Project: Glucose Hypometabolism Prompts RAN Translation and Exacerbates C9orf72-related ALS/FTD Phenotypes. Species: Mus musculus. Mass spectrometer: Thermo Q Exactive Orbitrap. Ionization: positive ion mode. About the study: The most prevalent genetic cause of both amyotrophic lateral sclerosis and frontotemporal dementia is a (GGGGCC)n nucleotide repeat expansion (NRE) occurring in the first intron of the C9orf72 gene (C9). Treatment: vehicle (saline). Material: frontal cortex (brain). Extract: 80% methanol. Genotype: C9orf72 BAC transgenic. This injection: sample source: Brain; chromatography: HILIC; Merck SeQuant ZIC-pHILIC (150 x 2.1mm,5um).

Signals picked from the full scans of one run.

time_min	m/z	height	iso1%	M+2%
9.22	146.092	2.2e4	-	-
9.24	127.050	3.2e5	6	-
9.24	86.060	1.7e5	-	-
9.24	207.123	1.4e5	-	-
9.24	260.171	1.2e5	-	-
9.24	154.086	1.1e5	-	-
9.24	232.117	7.2e4	-	-
9.24	127.086	6.3e4	-	-
9.24	209.034	3.9e4	-	-
9.24	263.159	3.1e4	-	-
9.24	100.039	2.8e4	-	-
9.24	163.139	2.5e4	-	-
9.26	88.075	3.0e5	5	-
9.26	102.127	7.5e4	-	-
9.26	185.114	5.6e4	-	-
9.26	207.097	4.6e4	-	-
9.26	254.099	4.2e4	-	-
9.26	457.110	3.0e4	-	-
9.26	400.886	2.4e4	-	-
9.26	175.118	2.4e4	-	-
9.26	136.086	2.1e4	-	-
9.26	211.032	2.0e4	-	-
9.29	276.143	2.1e5	-	-
9.29	184.063	1.8e5	-	-
9.29	168.122	1.1e5	-	-
9.29	206.102	9.2e4	-	-
9.29	264.076	2.9e4	-	-
9.29	230.230	2.4e4	-	-
9.31	112.087	3.6e5	7	-
9.31	156.076	1.5e5	14	-
9.31	113.071	6.7e4	-	-
9.31	188.034	5.0e4	-	-
9.31	107.083	3.1e4	-	-
9.31	159.076	2.9e4	-	-
9.31	186.995	2.5e4	-	-
9.31	156.065	2.3e4	-	-
9.33	233.149	3.0e5	12	-
9.33	230.113	1.9e5	-	-
9.33	231.144	8.8e4	-	-
9.33	138.054	6.5e4	-	-
9.33	261.143	5.6e4	-	-
9.33	165.113	5.0e4	-	-
9.33	307.095	4.8e4	-	-
9.33	321.165	4.4e4	-	-
9.33	239.138	4.0e4	-	-
9.33	123.091	3.9e4	-	-
9.33	247.128	3.8e4	-	-
9.33	126.091	3.5e4	-	-
9.33	393.296	3.4e4	-	-
9.33	317.173	3.3e4	-	-
9.33	229.117	3.3e4	-	-
9.33	189.134	3.0e4	-	-
9.33	279.685	2.3e4	-	-
9.35	198.088	3.6e5	-	-
9.35	263.073	3.5e5	-	-
9.35	148.096	3.1e5	-	-
9.35	243.108	1.7e5	-	-
9.35	214.090	1.1e5	-	-
9.35	198.974	1.1e5	-	-
9.35	276.191	1.1e5	-	-
9.35	158.117	8.1e4	-	-
9.35	177.086	7.7e4	-	-
9.35	162.076	6.6e4	-	-
9.35	108.068	5.2e4	-	-
9.35	308.090	4.7e4	-	-
9.35	310.113	4.2e4	-	-
9.35	194.084	3.9e4	-	-
9.35	400.242	3.8e4	-	-
9.35	290.268	3.5e4	-	-
9.35	277.147	3.2e4	-	-
9.35	227.060	2.7e4	-	-
9.37	203.138	2.9e5	-	-
9.37	198.042	1.6e5	-	-
9.37	262.127	1.4e5	-	-
9.37	155.010	1.2e5	-	-
9.37	172.036	7.3e4	-	-
9.37	149.070	7.2e4	-	-
9.37	198.112	7.0e4	-	-
9.37	155.117	5.5e4	-	-
9.37	205.118	3.5e4	-	-
9.39	384.064	1.8e5	-	-
9.39	329.157	1.3e5	-	-
9.39	362.093	1.3e5	-	-
9.39	469.196	8.7e4	-	-
9.39	383.067	6.4e4	-	-
9.41	526.196	2.1e5	-	-
9.41	786.161	1.5e5	40	-
9.41	356.076	1.3e5	-	-
9.41	361.086	1.0e5	-	-
9.41	210.053	1.0e5	-	-
9.41	235.024	8.6e4	-	-
9.41	283.109	6.6e4	-	-
9.43	553.166	9.9e4	-	-
9.43	340.099	7.8e4	-	-
9.45	316.162	2.1e5	-	-
9.45	87.078	2.1e5	-	-
9.45	794.293	2.0e5	-	-
9.45	131.081	8.6e4	-	-
9.47	241.129	3.6e5	-	-
9.47	184.073	3.2e5	-	-
9.47	284.105	3.1e5	-	-
9.47	777.347	2.0e5	-	-
9.47	277.082	4.9e4	-	-
9.49	673.297	2.5e5	-	-
9.49	804.365	1.3e5	-	-
9.49	493.151	1.1e5	-	-
9.51	132.044	2.6e5	-	-
9.55	72.055	3.0e5	-	-
9.57	87.078	2.9e5	-	-
9.57	417.199	8.1e4	-	-
9.57	191.102	7.5e4	-	-
9.59	195.085	6.3e4	-	-
9.61	678.334	3.6e5	41	-
9.63	255.144	2.4e5	-	-
9.63	271.070	9.2e4	-	-
9.63	230.044	5.4e4	-	-
9.63	432.169	5.2e4	-	-
9.65	155.062	1.7e5	-	-
9.65	918.991	1.5e5	-	-
9.69	852.954	1.3e5	-	-
9.71	168.076	1.9e5	-	-
9.71	732.876	1.4e5	-	-
9.73	249.155	2.5e5	-	-
9.73	245.135	1.5e5	-	-
9.75	132.095	3.6e5	-	-
9.77	260.134	4.0e5	-	-
9.77	115.063	1.9e5	-	-
9.77	112.050	1.8e5	-	-
9.77	376.175	4.5e4	-	-
9.79	186.105	2.4e5	-	-
9.79	132.049	2.2e5	-	-
9.79	391.282	1.3e5	-	-
9.79	130.086	1.1e5	-	-
9.81	74.060	3.2e5	-	-
9.83	218.132	1.1e5	-	-
9.83	307.108	1.0e5	-	-
9.85	277.161	3.5e5	-	-
9.85	176.040	1.7e5	-	-
9.85	126.102	1.5e5	-	-
9.85	285.082	1.2e5	-	-
9.85	295.098	1.0e5	-	-
9.87	133.061	2.0e5	-	-
9.87	164.029	1.8e5	-	-
9.87	252.077	1.3e5	-	-
9.87	241.048	1.3e5	-	-
9.89	287.145	8.1e4	-	-
9.89	128.081	7.0e4	-	-
9.91	195.122	8.1e4	-	-
9.91	114.127	7.8e4	-	-
9.93	178.058	2.2e5	-	-
9.95	189.123	3.9e5	-	-
9.95	210.053	1.6e5	-	-
9.95	132.044	1.4e5	-	-
9.95	132.040	1.0e5	-	-
9.95	127.061	9.4e4	-	-
9.95	84.080	8.0e4	-	-
9.95	200.040	7.3e4	-	-
9.95	610.181	4.0e4	-	-
9.97	206.077	1.6e5	-	-
9.97	234.076	1.6e5	-	-
9.97	236.112	1.4e5	-	-
9.97	279.117	9.5e4	-	-
9.97	248.169	8.9e4	-	-
9.97	200.022	6.3e4	-	-
9.97	126.066	4.1e4	-	-
9.97	342.138	3.4e4	-	-
9.99	269.038	2.6e5	-	-
9.99	291.020	1.3e5	-	-
9.99	87.078	1.3e5	-	-
9.99	115.094	1.1e5	-	-
9.99	246.180	9.6e4	-	-
9.99	140.010	9.0e4	-	-
9.99	174.127	8.0e4	-	-
9.99	235.024	7.6e4	-	-
9.99	138.054	6.9e4	-	-
9.99	100.112	6.8e4	-	-
9.99	128.953	6.2e4	-	-
9.99	198.042	5.2e4	-	-
9.99	378.149	2.1e4	-	-
10.01	110.027	3.7e5	-	-
10.01	87.044	2.5e5	-	-
10.01	194.102	9.8e4	-	-
10.01	119.089	8.6e4	-	-
10.01	149.070	7.1e4	-	-
10.01	162.075	7.0e4	-	-
10.01	204.122	4.8e4	-	-
10.01	346.080	4.5e4	-	-
10.01	359.202	4.4e4	-	-
10.01	140.001	4.2e4	-	-
10.03	105.042	4.0e5	-	-
10.03	112.087	3.3e5	-	-
10.03	184.096	1.6e5	-	-
10.03	322.105	1.3e5	-	-
10.03	207.123	1.3e5	-	-
10.03	185.164	1.1e5	-	-
10.03	103.086	8.5e4	-	-
10.03	199.180	7.2e4	-	-
10.03	182.031	6.1e4	-	-
10.03	133.104	5.8e4	-	-
10.03	110.060	5.7e4	-	-
10.03	259.091	5.3e4	-	-
10.03	173.020	5.1e4	-	-
10.03	237.022	2.8e4	-	-
10.06	191.040	3.5e5	-	-
10.06	245.106	2.9e5	-	-
10.06	194.117	1.9e5	-	-
10.06	111.055	1.9e5	-	-
10.06	278.124	1.6e5	-	-
10.06	186.123	7.7e4	-	-
10.06	124.039	7.7e4	-	-
10.06	175.107	7.3e4	-	-
10.06	167.081	6.8e4	-	-
10.06	172.115	6.5e4	-	-
10.06	370.195	6.1e4	-	-
10.06	218.101	5.9e4	-	-
10.06	120.080	5.8e4	-	-
10.06	213.123	5.4e4	-	-
10.06	114.055	5.2e4	-	-
10.06	536.163	5.1e4	-	-
10.06	88.112	4.7e4	-	-
10.06	120.101	4.5e4	-	-
10.06	397.164	4.4e4	-	-
10.08	169.985	1.5e5	-	-
10.08	163.053	1.2e5	-	-
10.08	172.152	8.4e4	-	-
10.08	225.053	7.6e4	-	-
10.08	198.123	6.1e4	-	-
10.08	124.075	6.0e4	-	-
10.08	239.138	5.5e4	-	-
10.08	233.914	5.5e4	-	-
10.08	82.048	5.4e4	-	-
10.10	185.032	3.3e5	-	-
10.10	315.126	1.8e5	-	-
10.10	157.073	1.6e5	-	-
10.10	151.047	1.5e5	-	-
10.10	278.145	1.2e5	-	-
10.10	161.092	1.0e5	-	-
10.10	294.071	1.0e5	-	-
10.10	144.065	6.8e4	-	-
10.10	97.076	5.9e4	-	-
10.10	72.081	4.0e4	-	-
10.10	228.231	3.4e4	-	-
10.10	109.076	3.0e4	-	-
10.10	225.122	3.0e4	-	-
10.12	367.148	3.5e5	21	-
10.12	110.071	3.5e5	-	-
10.12	544.100	1.7e5	-	-
10.12	419.086	1.5e5	-	-
10.12	565.154	1.1e5	-	-
10.12	177.099	1.0e5	-	-
10.12	308.090	7.9e4	-	-
10.12	128.107	7.1e4	-	-
10.12	209.016	6.6e4	-	-
10.12	117.102	5.6e4	-	-
10.14	190.118	3.0e5	-	-
10.14	108.011	1.7e5	-	-
10.14	130.040	1.0e5	-	-
10.14	152.070	8.2e4	-	-
10.14	99.055	7.5e4	-	-
10.14	102.074	6.0e4	-	-
10.16	122.096	2.1e5	-	-
10.16	207.018	1.9e5	-	-
10.16	140.106	1.6e5	-	-
10.16	146.165	1.5e5	-	-
10.16	82.065	8.6e4	-	-
10.18	130.056	2.5e5	-	-
10.18	773.073	1.6e5	-	-
10.18	389.344	1.0e5	-	-
10.19	131.046	3.7e5	-	-
10.19	358.163	1.8e5	-	-
10.19	793.200	1.7e5	-	-
10.19	112.039	9.7e4	-	-
10.21	668.187	2.7e5	39	-
10.21	131.162	1.9e5	-	-
10.21	215.069	1.8e5	-	-
10.21	260.134	7.6e4	-	-
10.21	172.073	6.7e4	-	-
10.21	918.213	6.6e4	-	-
10.23	126.034	1.5e5	-	-
10.23	202.122	1.4e5	-	-
10.23	794.127	1.2e5	-	-
10.25	126.012	3.7e5	-	-
10.25	625.181	2.8e5	-	-
10.25	189.030	1.9e5	-	-
10.25	750.194	1.5e5	-	-
10.25	144.045	1.2e5	-	-
10.25	230.043	5.0e4	-	-
10.27	147.087	3.7e5	-	-
10.27	145.097	3.4e5	-	-
10.27	854.155	3.0e5	-	-
10.27	354.098	2.8e5	-	-
10.27	250.139	1.8e5	-	-
10.27	753.088	6.3e4	-	-
10.29	751.092	2.7e5	-	-
10.29	104.060	2.3e5	-	-
10.29	168.047	2.1e5	-	-
10.29	147.058	2.0e5	-	-
10.29	104.081	1.9e5	-	-
10.29	643.104	1.8e5	-	-
10.29	147.101	1.6e5	-	-
10.29	104.085	1.5e5	-	-
10.29	273.017	1.4e5	-	-
10.29	104.055	1.3e5	-	-
10.29	163.977	1.2e5	-	-
10.29	979.167	1.1e5	-	-
10.29	147.053	1.0e5	-	-
10.31	398.031	3.5e5	-	-
10.31	252.033	2.3e5	-	-
10.31	247.096	1.7e5	-	-
10.31	106.077	1.5e5	-	-
10.31	149.037	1.3e5	-	-
10.31	104.043	1.2e5	-	-
10.31	144.048	1.2e5	-	-
10.31	899.158	1.1e5	-	-
10.31	104.051	9.2e4	-	-
10.31	525.042	3.9e4	-	-
10.33	523.046	2.2e5	-	-
10.33	876.107	1.6e5	-	-
10.33	80.964	1.5e5	-	-
10.33	384.088	1.4e5	-	-
10.33	115.063	1.3e5	-	-
10.33	211.074	8.0e4	-	-
10.35	80.049	2.0e5	-	-
10.35	126.059	1.5e5	-	-
10.35	104.098	1.4e5	-	-
10.35	126.005	1.2e5	-	-
10.35	104.082	1.2e5	-	-
10.35	104.087	5.2e4	-	-
10.37	176.091	2.6e5	-	-
10.37	127.027	2.5e5	-	-
10.37	100.075	2.3e5	-	-
10.37	132.071	1.9e5	-	-
10.37	102.091	1.3e5	-	-
10.39	435.126	1.5e5	-	-
10.39	560.140	1.3e5	-	-
10.39	127.061	9.2e4	-	-
10.39	209.016	9.2e4	-	-
10.39	456.181	8.8e4	-	-
10.39	810.129	8.7e4	-	-
10.39	102.066	7.4e4	-	-
10.39	775.070	6.6e4	-	-
10.39	240.053	6.5e4	-	-
10.39	120.080	6.4e4	-	-
10.39	89.048	6.4e4	-	-
10.39	87.057	3.0e4	-	-
10.41	126.054	2.1e5	-	-
10.41	201.015	1.6e5	-	-
10.41	205.118	1.1e5	-	-
10.41	246.021	8.1e4	-	-
10.41	117.102	7.8e4	-	-
10.41	141.065	7.5e4	-	-
10.41	144.138	6.1e4	-	-
10.41	136.021	5.5e4	-	-
10.43	132.071	2.5e5	-	-
10.43	168.043	1.7e5	-	-
10.43	332.094	1.1e5	-	-
10.43	258.063	9.2e4	-	-
10.43	699.106	8.7e4	-	-
10.43	136.075	8.2e4	-	-
10.43	198.168	6.4e4	-	-
10.43	139.050	6.2e4	-	-
10.43	228.231	5.2e4	-	-
10.43	123.091	5.0e4	-	-
10.43	113.090	2.0e4	-	-
10.43	98.060	2.0e4	-	-
10.45	130.045	1.2e5	-	-
10.45	128.107	1.0e5	-	-
10.45	172.152	1.0e5	-	-
10.45	189.086	6.5e4	-	-
10.45	182.047	5.7e4	-	-
10.45	164.128	5.0e4	-	-
10.45	474.377	4.3e4	-	-
10.45	135.055	4.0e4	-	-
10.47	215.157	2.2e5	-	-
10.47	132.071	1.9e5	-	-
10.47	159.157	9.7e4	-	-
10.47	151.086	6.1e4	-	-
10.47	169.985	5.5e4	-	-
10.47	186.033	5.3e4	-	-
10.47	150.057	3.9e4	-	-
10.47	122.060	2.5e4	-	-
10.49	265.084	2.1e5	-	-
10.49	201.053	1.4e5	-	-
10.49	258.074	1.0e5	-	-
10.49	114.127	8.9e4	-	-
10.49	247.128	8.8e4	-	-
10.49	89.059	8.1e4	-	-
10.49	73.789	7.2e4	-	-
10.49	189.097	5.7e4	-	-
10.49	94.052	5.6e4	-	-
10.49	138.091	5.4e4	-	-
10.49	486.279	4.7e4	-	-
10.49	182.031	2.5e4	-	-
10.49	454.218	2.0e4	-	-
10.51	789.127	1.4e5	-	-
10.51	291.117	1.2e5	-	-
10.51	175.107	1.1e5	-	-
10.51	389.238	9.7e4	-	-
10.51	99.055	9.3e4	-	-
10.51	126.102	8.3e4	-	-
